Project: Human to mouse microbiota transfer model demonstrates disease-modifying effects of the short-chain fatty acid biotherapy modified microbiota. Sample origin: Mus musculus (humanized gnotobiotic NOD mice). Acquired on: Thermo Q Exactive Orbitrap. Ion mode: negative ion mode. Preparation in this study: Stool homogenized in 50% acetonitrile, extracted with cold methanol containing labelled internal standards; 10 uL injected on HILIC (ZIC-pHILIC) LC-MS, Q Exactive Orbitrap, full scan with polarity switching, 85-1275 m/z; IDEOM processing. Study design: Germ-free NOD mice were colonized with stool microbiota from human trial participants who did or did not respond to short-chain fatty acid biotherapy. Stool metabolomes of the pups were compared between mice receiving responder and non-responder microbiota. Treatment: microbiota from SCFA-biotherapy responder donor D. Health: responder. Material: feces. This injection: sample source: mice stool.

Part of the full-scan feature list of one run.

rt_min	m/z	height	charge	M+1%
11.30	197.093	3.2e5	-	-
11.30	180.043	3.0e5	-	-
11.31	177.077	2.9e6	-	-
11.31	180.028	1.1e6	-	-
11.31	229.082	3.0e5	-	-
11.33	176.002	1.7e6	-	-
11.33	205.035	9.7e5	-	-
11.33	381.118	3.8e5	-	-
11.34	235.082	7.3e5	-	-
11.36	289.093	2.4e6	-	-
11.36	145.051	9.0e5	-	-
11.36	292.082	4.8e5	-	-
11.36	154.057	3.8e5	-	-
11.36	150.564	3.1e5	-	-
11.36	196.028	2.9e5	-	-
11.38	361.093	5.8e5	-	-
11.39	303.120	6.6e5	-	-
11.39	282.029	6.2e5	-	-
11.39	219.098	4.4e5	-	-
11.39	214.083	4.3e5	-	-
11.39	270.110	4.1e5	-	-
11.39	193.017	3.8e5	-	-
11.41	257.066	7.6e5	-	-
11.41	219.087	6.0e5	-	-
11.41	188.036	3.3e5	-	-
11.42	371.098	4.4e5	-	-
11.42	273.133	4.3e5	-	-
11.42	342.118	2.9e5	-	-
11.44	302.136	1.1e6	-	-
11.44	244.082	7.1e5	-	-
11.44	306.119	4.4e5	-	-
11.44	222.069	3.6e5	-	-
11.44	432.150	3.3e5	-	-
11.45	175.025	6.5e5	-	-
11.47	185.093	9.2e5	-	-
11.47	218.076	3.8e5	-	-
11.47	373.208	2.9e5	-	-
11.48	300.121	8.2e5	1	24
11.48	740.493	6.6e5	1	47
11.48	204.051	5.4e5	-	-
11.48	169.018	4.4e5	-	-
11.48	150.041	4.3e5	-	-
11.48	328.074	3.3e5	-	-
11.50	232.082	1.1e6	-	-
11.50	292.050	1.0e6	1	12
11.50	143.059	3.4e5	-	-
11.50	275.125	3.2e5	-	-
11.51	389.172	1.0e6	1	25
11.51	187.025	4.0e5	-	-
11.51	324.118	3.1e5	-	-
11.53	239.067	4.6e5	-	-
11.54	267.047	1.2e6	-	-
11.54	172.061	1.0e6	-	-
11.54	203.013	4.6e5	-	-
11.54	302.088	4.4e5	-	-
11.54	217.018	2.9e5	-	-
11.56	124.991	4.0e5	-	-
11.56	219.078	3.9e5	-	-
11.56	223.046	3.7e5	-	-
11.56	194.075	3.4e5	-	-
11.57	514.324	2.8e6	1	27
11.57	327.072	2.3e6	-	-
11.57	121.029	5.9e5	-	-
11.57	155.046	4.9e5	-	-
11.57	195.039	4.5e5	-	-
11.57	146.966	4.0e5	-	-
11.57	368.082	3.1e5	-	-
11.59	259.130	3.1e6	1	15
11.59	197.045	1.1e6	-	-
11.59	343.163	1.1e6	-	-
11.59	313.104	6.5e5	-	-
11.59	296.100	5.6e5	-	-
11.59	403.104	4.8e5	-	-
11.59	202.036	4.7e5	-	-
11.59	213.088	3.1e5	-	-
11.61	216.113	2.0e6	-	-
11.61	253.035	2.0e6	-	-
11.61	171.041	1.8e6	-	-
11.61	256.167	7.6e5	-	-
11.62	283.078	2.7e6	-	-
11.62	225.064	1.3e6	-	-
11.62	154.062	6.9e5	-	-
11.62	188.093	2.9e5	-	-
11.64	278.088	3.2e5	-	-
11.65	285.094	8.0e5	-	-
11.65	238.095	5.6e5	-	-
11.65	258.109	4.0e5	-	-
11.65	265.057	3.7e5	-	-
11.67	385.110	3.5e5	-	-
11.67	254.040	3.1e5	-	-
11.67	202.120	3.0e5	-	-
11.67	191.019	3.0e5	-	-
11.68	205.072	1.8e6	-	-
11.68	129.019	8.1e5	-	-
11.68	308.135	3.5e5	-	-
11.70	198.088	5.3e5	-	-
11.70	138.067	4.5e5	-	-
11.70	393.143	4.1e5	-	-
11.70	160.098	3.0e5	-	-
11.71	147.030	1.1e6	-	-
11.71	167.035	4.4e5	-	-
11.71	432.210	3.0e5	-	-
11.73	222.098	1.7e6	-	-
11.73	172.991	1.0e6	-	-
11.73	455.166	6.0e5	-	-
11.73	223.072	5.5e5	-	-
11.73	180.066	4.6e5	-	-
11.73	256.059	4.3e5	-	-
11.73	511.177	4.0e5	-	-
11.73	116.035	3.4e5	-	-
11.74	217.036	6.3e5	-	-
11.74	233.010	5.9e5	-	-
11.79	173.008	1.5e6	-	-
11.79	347.146	7.4e5	-	-
11.80	133.051	1.0e6	-	-
11.80	204.030	8.6e5	-	-
11.80	230.103	4.8e5	-	-
11.80	339.192	3.7e5	-	-
11.80	164.035	3.2e5	-	-
11.80	286.188	3.1e5	-	-
11.82	174.041	4.7e5	-	-
11.82	355.198	3.6e5	-	-
11.83	373.173	8.3e5	-	-
11.83	213.001	7.4e5	-	-
11.83	322.115	7.4e5	-	-
11.83	298.092	3.8e5	-	-
11.83	535.108	3.7e5	-	-
11.83	87.009	3.1e5	-	-
11.83	326.060	3.1e5	-	-
11.85	274.141	6.3e5	-	-
11.85	229.108	3.2e5	-	-
11.87	349.162	9.0e5	-	-
11.87	330.131	3.9e5	-	-
11.87	171.077	3.8e5	-	-
11.87	344.080	3.3e5	-	-
11.87	371.144	3.2e5	-	-
11.88	273.109	1.4e6	-	-
11.88	189.040	4.4e5	-	-
11.88	290.115	3.5e5	-	-
11.90	220.039	2.3e6	-	-
11.90	251.077	1.4e6	-	-
11.90	249.061	1.1e6	-	-
11.90	318.083	8.3e5	-	-
11.90	225.099	6.4e5	-	-
11.90	277.038	4.7e5	-	-
11.90	332.147	4.2e5	-	-
11.90	237.040	3.4e5	-	-
11.90	387.188	3.2e5	-	-
11.90	178.072	3.1e5	-	-
11.91	259.082	1.7e6	-	-
11.91	311.137	5.6e5	-	-
11.91	264.061	5.2e5	-	-
11.91	294.099	3.0e5	-	-
11.93	342.117	1.4e6	1	28
11.93	311.076	1.4e6	-	-
11.93	203.067	8.5e5	-	-
11.93	431.082	6.5e5	-	-
11.93	234.038	6.0e5	-	-
11.93	329.147	4.8e5	-	-
11.93	290.061	4.0e5	-	-
11.93	290.033	4.0e5	-	-
11.93	137.052	3.8e5	-	-
11.94	181.037	6.1e5	-	-
11.94	227.056	6.1e5	-	-
11.94	137.071	6.0e5	-	-
11.94	290.122	5.8e5	-	-
11.94	370.971	3.5e5	-	-
11.94	216.051	3.1e5	-	-
11.96	312.069	1.3e6	1	20
11.96	250.039	7.6e5	-	-
11.96	317.081	5.9e5	-	-
11.96	121.050	4.8e5	-	-
11.96	181.064	4.5e5	-	-
11.96	194.020	2.9e5	-	-
11.97	366.140	4.0e5	-	-
11.97	317.099	3.7e5	-	-
11.97	713.472	3.2e5	-	-
11.99	243.026	2.8e6	-	-
11.99	308.997	1.7e6	1	17
11.99	363.108	7.5e5	1	37
11.99	119.050	7.5e5	-	-
11.99	146.082	6.0e5	-	-
11.99	213.077	5.1e5	-	-
11.99	178.051	4.3e5	-	-
11.99	150.017	3.6e5	-	-
11.99	494.127	3.3e5	-	-
12.00	374.070	8.7e5	-	-
12.00	330.979	8.1e5	-	-
12.00	237.061	5.1e5	-	-
12.00	232.028	4.5e5	-	-
12.00	271.094	3.8e5	-	-
12.00	436.942	3.1e5	-	-
12.00	141.056	3.0e5	-	-
12.00	331.102	3.0e5	-	-
12.02	305.021	6.5e5	-	-
12.02	240.054	6.4e5	-	-
12.02	137.050	5.7e5	-	-
12.02	290.054	4.9e5	-	-
12.02	181.029	2.9e5	-	-
12.03	176.035	4.8e5	-	-
